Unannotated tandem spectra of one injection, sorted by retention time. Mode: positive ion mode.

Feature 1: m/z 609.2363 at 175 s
183.081 6
211.076 7
213.091 5
271.097 5
357.148 5
385.144 6
403.156 10
421.163 6
431.150 6
445.166 7
449.162 12
463.177 23
464.182 6
467.171 12
481.188 36
482.192 7
499.199 100
500.204 26

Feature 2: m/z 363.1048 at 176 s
79.019 36
105.071 20
197.130 20
204.175 60
212.088 20
233.133 20
237.114 31
245.108 25
245.130 24
255.123 30
258.037 25
275.174 24
294.096 21
303.106 44
303.179 32
318.187 48
346.179 100
347.184 25

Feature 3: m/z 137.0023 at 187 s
73.981 4
76.996 6
77.985 18
86.002 23
86.869 5
86.993 84
87.046 5
87.929 5
95.009 100
95.998 70
97.002 16
101.010 4
102.012 5
104.013 37
106.847 6
107.002 7
116.005 23
120.964 10

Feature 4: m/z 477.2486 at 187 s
119.085 26
145.102 17
151.113 24
157.102 17
159.119 32
171.118 47
197.137 22
199.154 21
259.134 17
271.137 21
273.149 17
313.183 57
315.159 54
315.195 28
316.174 25
329.212 24
357.207 51
417.228 100

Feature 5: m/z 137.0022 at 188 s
76.998 6
77.988 27
86.004 20
86.993 94
95.010 86
95.999 100
97.004 16
104.014 35
116.005 7
125.010 11

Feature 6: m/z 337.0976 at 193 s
101.950 19
128.063 15
134.979 25
142.079 24
143.084 20
145.102 33
152.987 27
155.085 27
163.078 26
171.000 21
179.002 42
185.135 15
197.012 61
215.022 100
229.124 18
247.137 20
257.018 58
275.027 46

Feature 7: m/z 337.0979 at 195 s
79.022 19
101.950 70
105.070 36
119.962 34
131.089 18
134.980 29
137.976 18
141.066 25
155.980 22
160.992 28
163.077 21
187.075 31
197.014 48
197.975 27
215.024 100
215.986 25
257.022 28
275.023 22

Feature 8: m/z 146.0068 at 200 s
69.935 31
71.929 34
72.936 25
86.002 78
86.990 74
90.946 68
91.942 57
94.972 30
94.993 39
95.008 41
96.003 58
100.942 47
104.015 65
105.921 39
108.959 65
116.006 58
134.923 100
135.919 29

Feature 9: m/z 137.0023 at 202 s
76.997 12
77.987 21
78.994 4
86.002 44
86.993 74
87.926 11
87.996 5
95.010 100
95.999 54
97.003 14
104.014 43
105.003 5
108.997 5
116.006 9
125.007 7

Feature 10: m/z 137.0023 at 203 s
77.987 36
86.004 31
86.993 79
87.925 14
88.001 9
95.009 100
95.999 86
96.020 5
96.988 6
97.002 6
99.006 11
102.954 5
104.013 56
109.989 6
116.005 28

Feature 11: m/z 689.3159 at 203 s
131.049 100
137.062 28
155.086 38
161.061 64
183.082 44
225.094 45
233.086 29
260.128 27
331.132 31
401.133 31
405.208 33
419.156 36
433.170 26
437.161 25
469.186 66
499.199 29
569.238 40
587.252 47

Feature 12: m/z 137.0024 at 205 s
74.974 8
76.998 13
77.986 10
80.011 4
86.003 30
86.992 84
87.928 7
95.009 100
95.998 82
97.007 12
98.002 5
98.999 7
102.951 12
104.014 41
108.015 6
116.006 18
120.002 5
125.010 14

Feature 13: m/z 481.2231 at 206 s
129.069 47
135.081 45
145.064 29
147.080 94
157.101 25
161.097 24
173.096 100
185.096 31
187.111 85
197.096 46
215.106 25
226.097 27
239.105 26
243.102 19
301.159 26
315.173 28
361.180 21
403.194 27

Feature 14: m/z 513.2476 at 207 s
117.070 24
119.087 25
129.068 27
135.081 34
145.066 31
147.080 64
148.084 25
155.087 25
161.094 24
171.082 36
177.091 41
185.097 25
189.089 26
199.111 70
223.108 24
227.111 34
391.194 100
392.192 41

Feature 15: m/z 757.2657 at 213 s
155.084 1
209.096 1
227.108 1
259.134 10
260.135 3
289.109 1
496.064 1
510.219 9
510.732 3
511.204 1
581.231 1
597.187 3
657.222 6
658.226 5
659.229 1
697.252 6
698.268 4
757.272 100

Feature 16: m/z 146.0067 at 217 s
77.987 9
78.014 8
86.003 19
86.986 14
87.907 8
89.968 8
90.048 9
90.951 6
95.009 100
95.997 7
104.017 45
107.927 24
116.009 14
118.923 13
118.973 15
125.009 11
134.919 13
135.906 7

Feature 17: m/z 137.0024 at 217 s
77.988 14
78.007 5
78.023 5
85.921 6
86.000 16
86.032 7
86.992 70
87.929 6
87.993 7
89.936 4
95.009 100
95.978 6
95.998 51
101.997 5
104.014 52
109.985 5
116.997 4
125.009 10

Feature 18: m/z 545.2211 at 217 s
95.048 7
117.071 9
135.079 12
147.079 23
163.071 5
173.096 5
185.092 5
199.110 6
225.094 8
226.101 10
231.139 10
235.116 5
239.087 5
246.145 5
407.191 5
435.181 100
436.184 30
467.209 14

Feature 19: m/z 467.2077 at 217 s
79.020 66
131.080 19
133.066 29
135.085 19
145.104 16
159.083 19
161.060 74
163.069 29
175.077 26
187.148 27
203.146 17
211.073 16
227.106 22
231.139 21
357.168 58
367.155 17
435.182 100
436.188 45

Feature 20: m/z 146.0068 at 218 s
70.961 9
71.929 11
76.998 10
77.987 17
78.991 8
86.002 22
86.994 35
90.946 27
95.009 100
95.072 13
96.006 43
97.007 10
99.005 8
104.015 23
108.014 10
115.916 8
116.908 8
118.990 8

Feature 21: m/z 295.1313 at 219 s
91.054 21
134.922 16
138.967 8
147.118 9
157.969 12
159.961 15
160.963 7
172.954 6
174.987 26
194.956 11
206.069 7
218.999 22
232.994 7
235.016 22
255.086 16
265.085 9
280.101 29
295.131 100

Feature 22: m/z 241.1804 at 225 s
71.050 18
81.068 18
84.960 100
91.056 18
93.070 32
102.970 16
103.983 10
134.982 23
135.120 9
149.133 10
152.992 11
162.974 21
180.984 44
181.104 9
184.996 14
198.993 26
199.025 10
215.053 9

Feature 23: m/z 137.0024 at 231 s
69.988 7
74.010 8
77.988 15
80.012 7
85.982 7
86.003 7
86.071 7
86.994 100
87.047 8
87.929 15
87.998 27
89.998 8
95.010 80
96.000 68
100.989 6
104.014 27
116.008 40
117.012 10

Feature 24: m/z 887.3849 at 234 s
79.020 86
80.024 6
81.015 6
133.066 6
161.058 17
163.072 4
175.075 44
176.080 7
179.070 36
187.148 15
189.091 16
231.138 100
232.142 21
249.147 11
327.159 4

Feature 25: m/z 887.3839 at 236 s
79.020 65
80.023 5
149.056 5
161.061 15
163.076 4
175.075 37
176.083 6
179.070 27
187.147 11
188.151 5
189.093 9
231.139 100
232.142 11
249.149 8
313.092 7

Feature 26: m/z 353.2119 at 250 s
81.070 19
91.054 57
93.069 84
95.048 17
95.085 30
103.055 32
105.045 73
107.085 42
121.064 86
121.102 26
135.120 22
145.101 28
147.121 15
149.131 22
163.150 15
233.157 15
243.214 26
261.223 100

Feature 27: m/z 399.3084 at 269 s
71.989 1
133.064 2
142.998 1
145.077 4
172.998 2
197.962 1
217.103 2
228.159 1
233.901 3
242.049 1
262.921 1
310.255 1
322.246 1
335.925 2
354.898 1
361.868 1
381.098 2
399.309 100

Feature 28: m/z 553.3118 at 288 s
147.118 7
175.016 4
225.045 9
251.047 91
252.050 12
307.109 40
308.114 7
363.172 100
364.176 17
419.236 60
420.242 6
475.302 33
476.308 6

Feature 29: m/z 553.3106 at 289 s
79.019 5
147.116 8
225.043 6
251.047 100
252.052 8
307.111 50
308.111 10
363.174 89
364.179 10
419.237 47
420.244 11
475.298 21
476.301 10

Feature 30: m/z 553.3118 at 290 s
79.020 5
89.064 4
147.119 7
251.048 100
252.049 5
299.064 5
307.112 36
308.114 11
363.173 60
364.180 11
419.238 43
420.245 9
475.300 25
476.309 4

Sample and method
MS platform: Maxis II HD Bruker q-TOF
Run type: standard
Data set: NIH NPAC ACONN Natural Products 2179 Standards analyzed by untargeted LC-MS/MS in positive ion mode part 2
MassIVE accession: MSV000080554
